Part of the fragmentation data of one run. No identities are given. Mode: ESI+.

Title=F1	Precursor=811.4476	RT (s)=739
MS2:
443.252 | 3;
465.237 | 5;
487.226 | 5;
743.458 | 100;
744.463 | 47;
745.459 | 11

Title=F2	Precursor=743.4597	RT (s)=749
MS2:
121.100 | 1;
148.998 | 16;
167.010 | 1;
170.980 | 4;
261.226 | 1;
301.212 | 6;
302.214 | 1;
323.197 | 7;
324.200 | 1;
443.255 | 3;
444.257 | 1;
465.237 | 16;
466.240 | 4;
467.246 | 1;
483.248 | 1;
487.220 | 10;
488.225 | 2;
513.393 | 1;
597.488 | 1;
599.503 | 6;
600.511 | 2;
617.455 | 2;
618.448 | 1;
619.469 | 2;
620.472 | 1;
621.485 | 10;
622.487 | 2;
743.458 | 100

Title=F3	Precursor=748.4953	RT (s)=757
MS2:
95.087 | 2;
135.119 | 3;
148.998 | 100;
150.001 | 3;
167.008 | 7;
301.211 | 2;
324.203 | 2;
465.239 | 13;
466.240 | 8;
467.249 | 5;
487.281 | 4;
488.222 | 3;
597.477 | 3;
599.505 | 27;
600.512 | 11;
601.509 | 2;
619.464 | 9;
620.473 | 6;
621.487 | 66;
622.488 | 32;
623.495 | 5;
639.499 | 4;
744.463 | 10;
744.823 | 3;
745.166 | 3;
745.467 | 47;
746.467 | 16;
748.496 | 36

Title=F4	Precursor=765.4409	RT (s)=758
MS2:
149.000 | 4;
158.965 | 2;
170.980 | 10;
323.197 | 13;
324.195 | 5;
325.209 | 3;
327.229 | 6;
465.240 | 6;
466.247 | 5;
467.252 | 4;
469.279 | 2;
487.219 | 15;
488.219 | 3;
489.231 | 4;
614.521 | 3;
636.507 | 4;
762.502 | 8;
763.511 | 3;
765.443 | 100

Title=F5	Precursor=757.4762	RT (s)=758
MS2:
148.998 | 18;
225.041 | 5;
315.233 | 7;
335.154 | 9;
465.237 | 9;
613.521 | 6;
635.500 | 9;
690.643 | 8;
757.472 | 100

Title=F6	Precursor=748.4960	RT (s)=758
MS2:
95.088 | 3;
121.101 | 3;
148.997 | 100;
150.000 | 4;
167.009 | 7;
170.981 | 3;
301.213 | 2;
444.253 | 2;
465.237 | 12;
466.237 | 6;
467.252 | 6;
469.273 | 4;
489.224 | 2;
597.483 | 4;
599.502 | 27;
600.503 | 12;
618.450 | 2;
619.467 | 9;
620.465 | 5;
621.485 | 54;
622.488 | 29;
623.487 | 6;
639.495 | 3;
744.456 | 9;
744.842 | 3;
745.471 | 40;
746.472 | 12;
748.494 | 35

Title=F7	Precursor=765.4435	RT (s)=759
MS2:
148.997 | 8;
170.981 | 6;
323.196 | 21;
324.197 | 5;
325.208 | 5;
327.229 | 4;
431.195 | 3;
465.234 | 11;
466.236 | 3;
487.218 | 21;
488.221 | 7;
489.232 | 5;
491.260 | 4;
614.517 | 4;
636.504 | 7;
637.517 | 3;
638.523 | 2;
762.517 | 5;
763.488 | 6;
765.440 | 100

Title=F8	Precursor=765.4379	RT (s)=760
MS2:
148.998 | 7;
170.981 | 9;
323.197 | 29;
324.194 | 3;
325.210 | 7;
327.228 | 7;
328.223 | 2;
465.239 | 16;
466.236 | 5;
467.252 | 3;
469.261 | 4;
487.162 | 3;
487.218 | 23;
488.219 | 5;
489.234 | 9;
491.250 | 2;
513.388 | 2;
636.485 | 3;
637.500 | 3;
762.512 | 7;
763.467 | 4;
763.518 | 2;
765.441 | 100

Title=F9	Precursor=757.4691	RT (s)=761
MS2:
149.000 | 10;
170.980 | 3;
228.050 | 4;
243.058 | 4;
279.090 | 4;
315.234 | 3;
323.194 | 4;
335.149 | 5;
337.140 | 4;
465.236 | 8;
479.243 | 3;
487.225 | 12;
613.505 | 3;
635.497 | 10;
690.621 | 4;
757.472 | 100

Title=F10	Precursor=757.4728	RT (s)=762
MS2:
149.000 | 6;
170.980 | 4;
225.047 | 3;
315.229 | 7;
335.144 | 3;
465.232 | 5;
487.219 | 6;
488.225 | 3;
573.477 | 4;
613.515 | 4;
614.530 | 3;
635.503 | 7;
690.641 | 4;
757.475 | 100

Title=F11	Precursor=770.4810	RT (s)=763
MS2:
148.997 | 13;
170.981 | 12;
323.198 | 9;
324.196 | 4;
325.212 | 7;
327.227 | 12;
328.230 | 3;
465.239 | 16;
466.244 | 3;
467.253 | 7;
469.270 | 6;
487.220 | 19;
489.233 | 8;
490.239 | 3;
491.254 | 6;
625.516 | 4;
647.502 | 7;
766.449 | 6;
767.454 | 43;
768.462 | 20;
770.478 | 100

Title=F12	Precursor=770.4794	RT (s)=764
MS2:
124.935 | 4;
148.993 | 7;
170.980 | 12;
226.949 | 4;
323.195 | 16;
324.194 | 5;
325.216 | 14;
327.225 | 16;
431.199 | 5;
465.238 | 17;
466.233 | 8;
467.258 | 12;
469.263 | 5;
487.222 | 25;
489.236 | 16;
491.253 | 4;
647.504 | 11;
648.529 | 4;
766.445 | 7;
767.455 | 62;
768.464 | 21;
770.477 | 100

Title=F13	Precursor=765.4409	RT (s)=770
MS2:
148.998 | 6;
170.981 | 5;
323.195 | 16;
324.200 | 4;
325.214 | 2;
327.226 | 1;
431.196 | 1;
465.236 | 11;
466.244 | 2;
467.251 | 1;
469.269 | 2;
487.219 | 14;
488.222 | 5;
489.243 | 2;
491.256 | 1;
636.513 | 2;
637.506 | 2;
762.506 | 5;
763.521 | 2;
765.444 | 100

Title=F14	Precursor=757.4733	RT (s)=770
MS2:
149.000 | 4;
170.978 | 4;
315.227 | 6;
323.196 | 5;
335.150 | 3;
431.200 | 1;
457.263 | 2;
465.239 | 10;
466.236 | 2;
479.249 | 4;
480.255 | 2;
487.224 | 7;
490.235 | 1;
587.491 | 1;
613.516 | 2;
635.494 | 6;
636.493 | 2;
757.474 | 100

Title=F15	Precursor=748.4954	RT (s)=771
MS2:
148.998 | 100;
151.008 | 2;
167.008 | 7;
324.202 | 2;
465.242 | 9;
466.237 | 4;
467.248 | 5;
469.267 | 4;
597.481 | 7;
599.451 | 2;
599.504 | 23;
600.507 | 10;
601.514 | 3;
618.451 | 3;
619.466 | 14;
620.473 | 5;
621.482 | 63;
622.488 | 30;
623.490 | 8;
639.489 | 3;
640.488 | 2;
744.466 | 9;
745.468 | 51;
746.476 | 13;
748.498 | 32

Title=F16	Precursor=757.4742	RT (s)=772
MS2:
148.997 | 6;
170.981 | 5;
188.998 | 1;
315.226 | 5;
316.231 | 1;
323.194 | 4;
335.148 | 1;
457.265 | 2;
458.273 | 1;
465.232 | 6;
466.243 | 3;
479.252 | 4;
487.183 | 2;
487.224 | 6;
488.217 | 3;
573.490 | 1;
613.513 | 2;
635.491 | 4;
754.531 | 1;
757.474 | 100

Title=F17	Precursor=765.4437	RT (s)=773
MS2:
148.997 | 6;
170.981 | 6;
323.195 | 21;
324.197 | 3;
325.212 | 3;
326.209 | 1;
327.228 | 2;
431.198 | 1;
465.237 | 16;
466.239 | 4;
467.250 | 3;
487.220 | 17;
488.223 | 4;
489.233 | 2;
491.247 | 2;
635.499 | 2;
636.502 | 4;
637.504 | 1;
761.514 | 1;
762.507 | 4;
763.516 | 3;
763.834 | 3;
765.443 | 100

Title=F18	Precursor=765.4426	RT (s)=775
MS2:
148.998 | 5;
170.981 | 8;
211.015 | 1;
323.196 | 15;
324.198 | 4;
325.213 | 3;
327.229 | 1;
465.238 | 16;
466.241 | 4;
467.250 | 2;
487.218 | 19;
488.218 | 3;
489.231 | 3;
614.525 | 3;
636.508 | 5;
637.484 | 1;
762.448 | 1;
762.514 | 5;
763.519 | 3;
763.842 | 2;
765.444 | 100

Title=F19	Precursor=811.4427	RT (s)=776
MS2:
465.234 | 6;
487.218 | 5;
743.312 | 2;
743.459 | 100;
744.462 | 46;
745.463 | 13;
746.468 | 3;
746.657 | 4

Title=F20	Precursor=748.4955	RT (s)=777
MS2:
121.101 | 4;
133.103 | 3;
148.998 | 100;
149.997 | 5;
167.008 | 9;
301.209 | 3;
465.239 | 12;
466.242 | 3;
467.249 | 4;
468.262 | 3;
469.274 | 3;
487.221 | 3;
597.485 | 6;
599.500 | 20;
600.505 | 9;
601.510 | 3;
618.453 | 3;
619.463 | 18;
620.470 | 6;
621.415 | 3;
621.483 | 72;
622.485 | 16;
623.493 | 9;
639.502 | 3;
744.461 | 12;
745.466 | 46;
746.471 | 12;
748.499 | 34

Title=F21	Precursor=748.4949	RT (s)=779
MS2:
121.103 | 5;
148.998 | 100;
150.002 | 3;
167.007 | 12;
170.980 | 3;
226.954 | 3;
465.239 | 10;
466.241 | 5;
467.249 | 8;
469.277 | 3;
487.281 | 2;
488.227 | 2;
597.486 | 6;
599.499 | 21;
600.503 | 10;
618.455 | 5;
619.464 | 17;
620.473 | 8;
621.484 | 62;
622.488 | 25;
623.497 | 9;
639.490 | 4;
744.458 | 6;
744.858 | 2;
745.469 | 49;
746.412 | 2;
746.476 | 11;
748.493 | 28

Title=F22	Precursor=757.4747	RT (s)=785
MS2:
149.000 | 3;
167.008 | 1;
170.979 | 4;
315.193 | 1;
315.228 | 5;
316.232 | 1;
323.196 | 5;
324.193 | 1;
335.157 | 1;
423.236 | 1;
431.197 | 1;
457.270 | 3;
465.172 | 1;
465.238 | 6;
466.234 | 1;
479.251 | 2;
480.255 | 1;
487.221 | 8;
488.225 | 2;
573.485 | 1;
587.495 | 1;
613.527 | 3;
614.512 | 1;
635.503 | 5;
636.511 | 2;
757.474 | 100

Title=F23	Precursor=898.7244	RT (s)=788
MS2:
146.983 | 4;
184.074 | 100;
185.077 | 5;
226.951 | 5;
712.624 | 3;
765.441 | 4;
835.616 | 2;
836.621 | 3;
894.688 | 4;
895.511 | 2;
895.690 | 7;
896.694 | 4;
898.723 | 15

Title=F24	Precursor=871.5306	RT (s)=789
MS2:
158.963 | 3;
184.074 | 100;
185.078 | 4;
226.951 | 13;
265.008 | 2;
283.019 | 56;
284.020 | 3;
362.924 | 5;
430.912 | 5;
498.903 | 2;
566.886 | 3;
589.518 | 12;
590.526 | 5;
611.496 | 3;
871.530 | 22

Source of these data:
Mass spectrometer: maXis
Method: C18 RP-UHPLC, positive mode, maXis Impact
Run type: blank
Dataset: GFOP - Food - Plate20 fruit/veg
Repository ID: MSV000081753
